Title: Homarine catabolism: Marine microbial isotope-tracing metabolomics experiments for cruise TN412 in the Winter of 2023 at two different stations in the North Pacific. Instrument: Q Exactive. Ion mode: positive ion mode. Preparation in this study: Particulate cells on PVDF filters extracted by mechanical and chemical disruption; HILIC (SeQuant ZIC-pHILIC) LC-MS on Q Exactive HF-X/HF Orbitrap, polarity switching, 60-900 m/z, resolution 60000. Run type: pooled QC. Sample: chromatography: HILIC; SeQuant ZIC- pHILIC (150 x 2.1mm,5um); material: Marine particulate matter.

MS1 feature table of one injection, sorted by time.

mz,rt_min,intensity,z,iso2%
158.081,7.72,5.6e4,-,-
106.087,7.73,1.6e5,-,-
162.112,7.73,1.5e5,-,-
114.055,7.73,3.7e4,-,-
152.071,7.75,1.3e5,-,-
226.108,7.75,3.0e4,-,-
357.098,7.78,3.8e4,-,-
101.071,7.79,3.3e5,-,-
140.082,7.79,2.9e5,-,-
110.072,7.79,2.8e5,-,-
137.082,7.79,2.7e5,-,-
97.076,7.79,2.5e5,-,-
182.067,7.79,2.1e5,-,-
123.067,7.79,1.9e5,-,-
151.098,7.79,1.9e5,-,-
136.087,7.79,1.8e5,-,-
102.067,7.79,1.6e5,-,-
126.066,7.79,1.5e5,-,-
111.056,7.79,1.2e5,-,-
149.082,7.79,1.2e5,-,-
117.066,7.79,1.1e5,-,-
163.098,7.79,1.0e5,-,-
152.082,7.79,1.0e5,-,-
114.066,7.79,9.9e4,-,-
108.056,7.79,9.8e4,-,-
164.093,7.79,9.3e4,-,-
167.093,7.79,9.1e4,-,-
138.066,7.79,8.8e4,-,-
116.082,7.79,7.5e4,-,-
176.093,7.79,7.2e4,-,-
156.077,7.79,6.8e4,-,-
115.087,7.79,6.0e4,-,-
150.103,7.79,5.7e4,-,-
148.087,7.79,5.6e4,-,-
145.097,7.79,5.3e4,-,-
177.113,7.79,5.0e4,-,-
142.098,7.79,5.0e4,-,-
138.103,7.79,4.7e4,-,-
123.056,7.79,4.6e4,-,-
137.071,7.79,4.3e4,-,-
